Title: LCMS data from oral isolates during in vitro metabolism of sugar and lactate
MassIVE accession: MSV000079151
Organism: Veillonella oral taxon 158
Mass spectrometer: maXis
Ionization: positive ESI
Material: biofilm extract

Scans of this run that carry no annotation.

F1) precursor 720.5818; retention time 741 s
High [over 20%]: 184.0737
Mid [5 to 20%]: 577.5515 718.5621 159.9699 221.1833 635.8071 717.4592 451.2967 359.0263 124.9997 462.2747 185.0780 226.9506 264.2606 578.5615 119.0847 277.1776 463.1180

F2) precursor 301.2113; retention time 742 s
High [over 20%]: 301.2086 258.2486
Mid [5 to 20%]: 276.2639 240.2417 259.2537 185.0959 183.1596 211.1649 159.1429 109.0710 193.1280 299.1259 299.2705 172.1159 153.1547 236.2269 283.2605 240.0875

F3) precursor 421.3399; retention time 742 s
High [over 20%]: 421.3382
Mid [5 to 20%]: 331.2115 419.2963 313.2043 282.2800 380.1787 226.1777 418.2967 359.2068 279.0396 379.0038 333.2201 295.1960 277.1677 358.3140 404.3099 164.9314 341.1906

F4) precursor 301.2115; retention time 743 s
High [over 20%]: 301.2098 258.2518
Mid [5 to 20%]: 239.2248 259.2491 205.1953 216.2124 187.1077 157.0933 285.3078 185.8901 260.9453 233.1051 299.1795 257.2357 267.8672 269.1586 298.9058

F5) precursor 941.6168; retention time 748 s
High [over 20%]: 941.6151 287.9664 603.5269
Mid [5 to 20%]: 418.9710 320.1847 521.5002 604.5261 135.0129 775.3069 369.8236 232.8956 490.8814 176.0626 325.0318 686.3738 233.0110 550.0821 226.9604

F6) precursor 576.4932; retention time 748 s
High [over 20%]: 576.4940 172.1160
Mid [5 to 20%]: 511.3741 219.1400 252.9289 388.7678 344.1786 200.9640 438.9026 167.1394 574.5010 164.0738 574.3786 204.0936 424.9888 336.9216 499.4373 512.3106

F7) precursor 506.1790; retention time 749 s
High [over 20%]: 506.1764
Mid [5 to 20%]: 462.7416 265.2517 503.3098 141.0450 222.1820 464.1346 504.4433 503.3410 194.0142 203.9572 503.3768 412.3977 350.3015 236.9924 301.2053 421.8887 481.3423

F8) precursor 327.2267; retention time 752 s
High [over 20%]: 327.2258 286.3079
Mid [5 to 20%]: 149.1301 325.1469 165.1642 261.1269 98.1026 279.1563 236.1171 266.2608 289.2514 287.3084 228.9461 201.0657 311.3159 267.1514 188.1110 325.2115

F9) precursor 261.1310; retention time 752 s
High [over 20%]: 261.1298
Mid [5 to 20%]: 236.1629 222.1830 208.1395 171.2009 242.0964 245.8733 203.1395 217.0387 154.0354
Low [up to 5%]: 150.1258 259.1259

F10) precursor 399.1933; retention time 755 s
High [over 20%]: 172.1152 399.1917 233.1886
Mid [5 to 20%]: 116.0521 173.1244 378.0004 116.0702 360.9829 382.1765 174.1109 117.0586
Low [up to 5%]: 264.2740 348.0036 168.0723 135.0015 184.0660 209.0910 323.2299

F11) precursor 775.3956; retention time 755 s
High [over 20%]: 399.1924 172.1156 400.1988 116.0522 401.1904
Mid [5 to 20%]: 173.1160 402.1974 464.3488 168.9998 310.9333 773.5908 117.0500 387.1531 399.2643 485.1313 527.9835
Low [up to 5%]: 299.9979 607.2904

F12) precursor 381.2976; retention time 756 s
High [over 20%]: 381.2964
Mid [5 to 20%]: 174.1114 369.0282
Low [up to 5%]: 379.2833 281.2550 242.1676 132.9902 158.9975 218.0955 336.2901 292.7958 377.0270 315.1869 277.1913 226.9479 321.2113 170.0440 379.1670

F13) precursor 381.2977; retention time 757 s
High [over 20%]: 381.2968
Mid [5 to 20%]: 199.1146 337.8537 314.8405 338.2452 339.2782 117.0692 306.2831 135.0106 346.2345 184.0766 343.2230 107.9681 171.0002 315.0065 280.1945
Low [up to 5%]: 288.1791 368.1567

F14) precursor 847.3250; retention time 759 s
High [over 20%]: 455.1262 457.1242 172.1136 456.1316
Mid [5 to 20%]: 458.1270 128.1427 847.3251 156.1387 157.1421 352.1083 395.1639 116.0537 184.0738 355.1115 286.0344 318.0030 354.1012 173.1205

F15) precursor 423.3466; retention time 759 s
High [over 20%]: 282.2780 300.2873 423.3485
Mid [5 to 20%]: 254.2426 283.2802 350.2528 182.0650 149.1313 184.0706 156.0947 301.1430 135.0005 172.1159 310.3085 137.1301 281.0179 135.0869 109.0981

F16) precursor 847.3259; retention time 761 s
High [over 20%]: 455.1278 172.1144 457.1277 447.3517 456.1235 184.0740 448.3502 226.9536 352.1040 418.1856
Mid [5 to 20%]: 847.3251 415.1868 354.1072 471.1049 453.2648 156.1354 300.2767 397.1469

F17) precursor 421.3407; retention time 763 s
High [over 20%]: 421.3405 172.1136
Mid [5 to 20%]: 382.0720 254.2473 400.0872 318.0101 328.0023 116.0538 204.0883 299.9981
Low [up to 5%]: 310.3076 311.3143 319.0121 401.0894 149.0280 250.9673 411.3073 161.1351

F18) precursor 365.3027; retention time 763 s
High [over 20%]: 365.3030
Mid [5 to 20%]: 161.1326 149.0134 159.1129
Low [up to 5%]: 213.1682 191.1777 167.9973 147.0834 150.9266 250.1765 363.2549 226.9538 133.0958 362.3035 283.2343 329.3228 184.8794 323.2332

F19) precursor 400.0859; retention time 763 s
High [over 20%]: 310.3093 311.3167 356.2537
Mid [5 to 20%]: 397.2939 113.0539 326.3284 367.9965 347.9921 269.1326 339.2197 357.9903 389.2663 244.0977 358.3029 102.0906 384.3775 161.0113 273.1141

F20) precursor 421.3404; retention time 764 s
High [over 20%]: 421.3393
Mid [5 to 20%]: 382.0744 400.0903 172.1156 310.3087 299.9924 254.2471 255.2525
Low [up to 5%]: 318.0057 149.0936 265.2647 265.1966 399.2878 135.0037 320.0068 311.3122 378.9693 116.0516

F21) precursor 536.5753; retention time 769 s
High [over 20%]: 536.5748 282.2794 237.0157
Mid [5 to 20%]: 534.4860 261.7949 256.2537 514.2902 219.1341 284.2943 300.2977 239.0127 281.3059 496.2713 283.2744 285.2912 327.1991 378.8259 242.8400

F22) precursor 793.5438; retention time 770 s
High [over 20%]: 725.5535 542.4933 726.5626 793.5327 543.4911 146.9799 667.4918 184.0751 791.5366 441.2893
Mid [5 to 20%]: 378.3306 791.6127 666.4720 362.1859 252.8764 626.5427 299.2603 218.9249

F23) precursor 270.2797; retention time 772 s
High [over 20%]: 270.2776 135.0034
Mid [5 to 20%]: 115.9693 245.1653 143.0811 230.0735 236.1536 201.1615 251.1501 145.1061 183.0789 173.1436
Low [up to 5%]: 203.0203

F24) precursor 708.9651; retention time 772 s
High [over 20%]: 356.3513 184.0742 705.5813 708.9620 706.5778
Mid [5 to 20%]: 186.0758 185.0767 378.3301 350.3015 338.3405 524.2398 226.9520 336.9362 704.5773 560.5309 356.2903 351.2668 566.8767

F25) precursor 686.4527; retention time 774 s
High [over 20%]: 686.4494
Mid [5 to 20%]: 519.9651 150.1237 133.0866 151.1564 684.8639 302.2181 347.2277 378.3340 328.3195 419.2398 310.3121 554.7971 226.9568 589.5688 446.3134 480.9056 135.0036

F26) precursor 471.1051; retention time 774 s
High [over 20%]: 471.1046 172.1151
Mid [5 to 20%]: 116.0516 173.1165 270.9705
Low [up to 5%]: 117.0563 286.0334 288.0406 255.1843 304.2246 208.0733 469.3454 429.2003 235.0538 468.4485 129.1476 336.9252 128.1407

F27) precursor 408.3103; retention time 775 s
High [over 20%]: 172.1159 408.3064 204.0856 184.0730
Mid [5 to 20%]: 264.2643 116.0525 134.9990 173.1172 398.3417 148.0263 352.1513 164.1477 275.8937 386.0022 117.0606 325.2901 387.7833 206.0846

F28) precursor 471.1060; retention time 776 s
High [over 20%]: 471.1042 172.1153 116.0547
Mid [5 to 20%]: 200.9516 431.1649 286.0338 468.4524 217.1941 431.2647 135.0014 468.4938 118.0468 128.1421 204.0880 469.3632 377.1352 233.1570 260.8909

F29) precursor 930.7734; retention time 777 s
High [over 20%]: 522.5963 523.5961
Mid [5 to 20%]: 172.1157 725.5582 726.5575 524.6060 542.4869 666.4791 431.1581 667.4847 173.1201 174.1127 517.0760
Low [up to 5%]: 794.5472 543.4949

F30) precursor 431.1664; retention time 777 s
High [over 20%]: 431.1653 227.0772 172.1152 226.9497 229.0768
Mid [5 to 20%]: 245.0858 158.9625 116.0543 228.0780 226.9778 303.2466 173.1227 320.8725 417.3026 204.0866 150.1282 370.2716 135.0777

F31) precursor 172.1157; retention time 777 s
High [over 20%]: 116.0487 149.0960 130.0188

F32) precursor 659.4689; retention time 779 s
High [over 20%]: 659.4706 150.1297
Mid [5 to 20%]: 656.5973 226.9464 656.3003 116.0593 657.4564 397.8174 191.0950 373.1951 164.0049 465.9361 345.0577 185.9904 254.1393 335.3487 320.8543 657.6401

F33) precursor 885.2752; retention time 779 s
High [over 20%]: 473.1029 474.1055 475.0995 471.1044 172.1158
Mid [5 to 20%]: 472.1094 476.0978 288.0314 173.1174 477.0890
Low [up to 5%]: 128.1411 226.9586

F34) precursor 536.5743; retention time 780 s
High [over 20%]: 536.5763 284.2913
Mid [5 to 20%]: 534.5029 281.2950 149.1179 285.3062 152.0705 331.9936 216.9242 481.9275 498.3460 247.2419 534.9937 147.0834 172.1146 432.2528 270.3191 340.3606

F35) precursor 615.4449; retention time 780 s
High [over 20%]: 615.4407 612.2811
Mid [5 to 20%]: 608.8603 613.4521 323.2081 494.5171 571.4966 201.0910 479.3445 531.9553 611.9020 158.9547 536.5876 234.9227 255.2320 163.0938 290.1862 612.3421

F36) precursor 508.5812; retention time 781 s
High [over 20%]: 508.5798 506.2287 471.0992 506.4732
Mid [5 to 20%]: 382.3279 132.9879 122.0995 173.9953 360.9259 449.3150 506.3102 150.1281 257.2997 336.1184 116.0529 334.1183 359.8718 502.5020

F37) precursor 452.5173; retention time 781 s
High [over 20%]: 452.5164
Mid [5 to 20%]: 450.4102 184.8821 439.8079 382.3123 449.3610 167.9890 172.1238 222.1553 186.9091 318.9857 119.0848 243.9391 168.9997 301.2053 124.1190 171.1174 435.2122

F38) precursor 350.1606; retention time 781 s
High [over 20%]: 350.1606 167.9937 184.0731
Mid [5 to 20%]: 264.2679 166.9830 169.9912
Low [up to 5%]: 168.9960 166.9542

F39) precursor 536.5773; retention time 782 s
High [over 20%]: 536.5733 284.2914
Mid [5 to 20%]: 534.5101 493.3299 286.3016 282.2794 535.0028 468.8364 129.9870 256.2524 462.0525 516.3456 513.3336 135.0036 318.2930 284.3339 283.2647 352.0991

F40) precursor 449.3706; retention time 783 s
High [over 20%]: 449.3705 167.9934
Low [up to 5%]: 429.1879 390.2327 447.3271 447.2623 163.1446 447.1967 169.9863 172.1211 378.9148 226.9524 311.2998 184.8794 310.3163 243.9383 316.1873 121.0933

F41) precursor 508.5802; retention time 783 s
High [over 20%]: 508.5799 174.1096 172.1149 173.1168 506.2239
Mid [5 to 20%]: 116.0524 505.4327 467.3470 506.4651 506.3765 507.0713 270.9705 117.0533 449.3963 465.3296 175.1132 200.1381 134.0964

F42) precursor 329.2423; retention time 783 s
High [over 20%]: 329.2433
Mid [5 to 20%]: 286.2813 212.9532 173.1514 287.2811 149.1275 158.0376 246.0260 327.2320 310.3178 217.1089 285.2744 290.9663 250.2551 326.3463
Low [up to 5%]: 242.8492 327.1485 289.2545

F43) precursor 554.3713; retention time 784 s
High [over 20%]: 554.3721
Mid [5 to 20%]: 150.1241 551.5363 552.5623 538.6736
Low [up to 5%]: 543.8719 244.9754 351.2856 169.1757 226.9508 551.6296 515.4373 540.4164 300.2632 512.4009 151.1272 535.5740 130.1550

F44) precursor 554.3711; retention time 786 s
High [over 20%]: 554.3699
Mid [5 to 20%]: 552.5283 150.1259 552.5692
Low [up to 5%]: 551.6304 502.2034 511.4025 350.3463 402.7912 153.1253 413.2997 200.9556 173.0861 290.2270 213.1625 552.4612 169.0308 254.2760

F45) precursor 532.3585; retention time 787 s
High [over 20%]: 532.3558
Mid [5 to 20%]: 530.4651
Low [up to 5%]: 260.9133 185.1258 372.2426 396.8802 238.8773 488.1075 226.9496 329.0809 464.8503 465.2129 172.1107 200.1635 364.2911 466.2158 493.3272 254.1426

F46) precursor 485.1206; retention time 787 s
High [over 20%]: 485.1206 483.3669 172.1127 150.1296 482.4712
Mid [5 to 20%]: 482.5262 187.1360 289.1835 226.2228 186.1326 142.1557 439.3697 176.1418 464.3441 151.1345 271.2066 272.2596 483.5235

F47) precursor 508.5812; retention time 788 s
High [over 20%]: 508.5805 172.1167
Mid [5 to 20%]: 134.9990 302.2009 109.0981 439.2905 111.0840 505.4390 506.4699 193.1558 499.4417 452.3207 207.9872 174.1074 239.9643 265.2679 373.1993 282.2996

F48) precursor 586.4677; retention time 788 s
High [over 20%]: 586.4632 284.2924
Mid [5 to 20%]: 531.4229 150.1282 323.2046 365.2414 226.9538 315.0101 282.2772 285.2950 292.0912 244.9877 465.4083 547.4853 285.1365 583.8710 217.1001 516.9201

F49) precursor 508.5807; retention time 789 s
High [over 20%]: 508.5823 506.4662
Mid [5 to 20%]: 506.0833 453.2904 505.4565 110.0982 231.2099 135.0053 173.1200 219.0663 308.1668 137.1487 469.3406 381.3361 463.4034 471.3736 370.8806 506.3369

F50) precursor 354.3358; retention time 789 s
High [over 20%]: 354.3362 264.2661 184.0729
Mid [5 to 20%]: 331.3000 98.9856 313.2936
Low [up to 5%]: 150.1330 295.2834 266.2736 158.9723 342.6923 268.2886 343.2820 95.0845 316.1838 125.0016 135.0036 224.9852

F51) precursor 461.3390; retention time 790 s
High [over 20%]: 461.3376 459.3197
Mid [5 to 20%]: 123.1186 391.1960 177.0513 210.1133 323.2720 417.3424 238.9660 265.9615 313.1860 391.2865 227.9529 459.3565 179.0829 135.0011 420.3089 421.8961

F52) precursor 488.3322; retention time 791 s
High [over 20%]: 488.3293
Mid [5 to 20%]: 447.3220 486.3914 226.9512 120.9617 201.0509 486.3840 120.0027 486.4544 135.0020 442.6997 477.8587 486.2544 172.1129 252.9663 463.3343 431.3378 120.9858

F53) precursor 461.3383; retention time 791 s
High [over 20%]: 461.3367 459.3151 196.1234 419.3489 158.9619
Mid [5 to 20%]: 459.3789 141.1203 175.1523 156.1814 260.9544 441.2980 394.9283 459.2110 191.0232 413.3753 421.2870 296.2137 327.9583

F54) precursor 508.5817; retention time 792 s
High [over 20%]: 508.5802
Mid [5 to 20%]: 175.0022 466.3436 344.1372 409.2946 463.3957 489.4224 506.4581 175.1444 489.2589 460.8287 465.3698 503.5943 382.8330 310.9814 200.9437 270.1352 287.9657

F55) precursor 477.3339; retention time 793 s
High [over 20%]: 477.3304 475.3214 270.9728 475.0934
Mid [5 to 20%]: 475.3798 167.9971 294.2238 172.1157 271.9933 173.1329 173.0674 422.3705 200.9665 447.3603 226.9534 456.3031 135.0029 474.2463

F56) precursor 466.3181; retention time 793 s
High [over 20%]: 466.3198 359.2026 425.2813
Mid [5 to 20%]: 158.9652 185.9713 361.1966 463.3147 463.3441 464.4237 445.3546 185.8817 244.2030 304.9293 317.2424 261.0093 423.2872 329.2248 219.1367

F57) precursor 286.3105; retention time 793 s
High [over 20%]: 286.3129 284.2929 148.9330
Mid [5 to 20%]: 216.9229 161.0944 239.1507 218.9187 135.0034 243.1808 173.0752 284.2194 269.3020 263.8884 220.2547 201.0681

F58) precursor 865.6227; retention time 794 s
High [over 20%]: 865.6176
Mid [5 to 20%]: 226.9497 725.5538 727.5815 174.9603 543.4965 270.9766 542.4994 467.8581 861.5087 391.2670 452.0746 493.8616 317.2035 556.8610 780.9574 863.7883 329.2376

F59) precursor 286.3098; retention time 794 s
High [over 20%]: 286.3076 284.2941
Mid [5 to 20%]: 284.2127 239.1426 219.8886 212.2420 128.9520 149.0934 217.0764 217.1087 272.1280 134.9989 216.9386

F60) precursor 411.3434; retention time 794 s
High [over 20%]: 411.3442
Mid [5 to 20%]: 301.1374 184.0764 297.2391 273.1368 277.9036 264.2733 157.0882 302.1451 217.1996 150.1255 288.9158 131.0851 238.9908 408.4299 352.3900 409.2881 368.9816

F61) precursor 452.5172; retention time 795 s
High [over 20%]: 413.2665 452.5168 414.2648
Mid [5 to 20%]: 242.1963 161.1323 450.3413 167.9842 186.0880 212.2449 381.3279 436.4289 307.2378 202.9945 415.2903 137.1323 316.8491 278.1890 450.2527

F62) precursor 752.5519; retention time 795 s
High [over 20%]: 413.2661 414.2693
Mid [5 to 20%]: 301.1402 415.2679
Low [up to 5%]: 189.0157 302.1392

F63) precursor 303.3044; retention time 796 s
High [over 20%]: 261.1317 216.9237 196.1293 141.1749 301.1291 301.1843

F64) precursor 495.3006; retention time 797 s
High [over 20%]: 495.2994 310.3109
Mid [5 to 20%]: 360.3181 226.9506 311.3145 328.3194 493.4427 453.3990 330.2851 453.3198
Low [up to 5%]: 326.3066 451.4023 184.8928 216.9182 158.9661 311.2873 285.8122 492.3463

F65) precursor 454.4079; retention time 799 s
High [over 20%]: 310.3093 328.3205 283.2817 311.3133
Mid [5 to 20%]: 282.2781 329.3237 452.5154 284.2824 413.2625
Low [up to 5%]: 330.3286 452.4273 285.2898 452.3307 452.2661

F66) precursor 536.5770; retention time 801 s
High [over 20%]: 536.5747
Mid [5 to 20%]: 534.5038 520.5026 533.3745 473.1016 150.1232 471.1087 271.3246 264.2660 131.0830 534.3524 257.2248 285.2926 323.1187 121.1000 172.1152 310.2596 401.2706

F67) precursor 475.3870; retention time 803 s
High [over 20%]: 475.3867 473.1003
Mid [5 to 20%]: 116.0508 472.4787 270.9750 172.1095 184.8958 277.2165 311.3278 473.4081 268.9336 472.5139 173.1175 269.2274 167.9974 304.9682 473.4923 135.0034

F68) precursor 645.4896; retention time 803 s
High [over 20%]: 645.4905
Low [up to 5%]: 507.4366 158.9673 643.4282 642.4089 243.1410 320.0104 327.2172 387.1843 540.8884 584.4149 135.0014 605.4838 129.9916 150.1262 260.9584 306.8827 339.2858

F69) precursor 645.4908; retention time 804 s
High [over 20%]: 645.4877
Mid [5 to 20%]: 150.1259 270.9708 643.5875 643.4313 219.0694 517.1015 340.1956
Low [up to 5%]: 107.9682 217.1056 289.0111 165.1387 341.2095 484.1061 226.9509 355.1570 243.0883 387.2392

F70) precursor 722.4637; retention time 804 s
High [over 20%]: 722.4651
Mid [5 to 20%]: 533.3402 507.3225 685.4468 184.0714 542.4861 471.1088 270.9794 508.3271 347.1650 666.4814 170.0518 164.9188 211.1103 498.8908 516.9187 239.9059 153.0515

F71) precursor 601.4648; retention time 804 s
High [over 20%]: 601.4651
Mid [5 to 20%]: 150.1299 116.0530 599.4491 172.1161 176.9935 237.0569
Low [up to 5%]: 368.1272 204.0881 164.1479 392.9269 128.1467 350.0820 599.3712 270.0478 372.1929 475.3142 236.0608

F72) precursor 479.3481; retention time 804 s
High [over 20%]: 477.3331 479.3446 476.3993 439.3033
Mid [5 to 20%]: 476.3278 476.4096 413.3345 433.3918 440.3050 168.9972 150.1283 226.9528 437.3200 283.2077 311.2246 370.1302 266.2544 436.3208

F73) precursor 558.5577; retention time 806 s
High [over 20%]: 558.5597 151.1297
Mid [5 to 20%]: 521.3217 352.8934 270.9813 226.9493 555.3041 406.3300 158.9693 444.8561 200.9529 136.1183 373.2150 262.9588 445.3138 336.9219 338.9671 489.8947

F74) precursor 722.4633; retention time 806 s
High [over 20%]: 722.4658 507.3297 542.4978 150.1256 685.4426 146.9836 533.3497 158.9608
Mid [5 to 20%]: 557.8818 534.3269 662.7548 700.3784 225.1198 584.9877 419.2688 719.5723 319.2669 132.9903
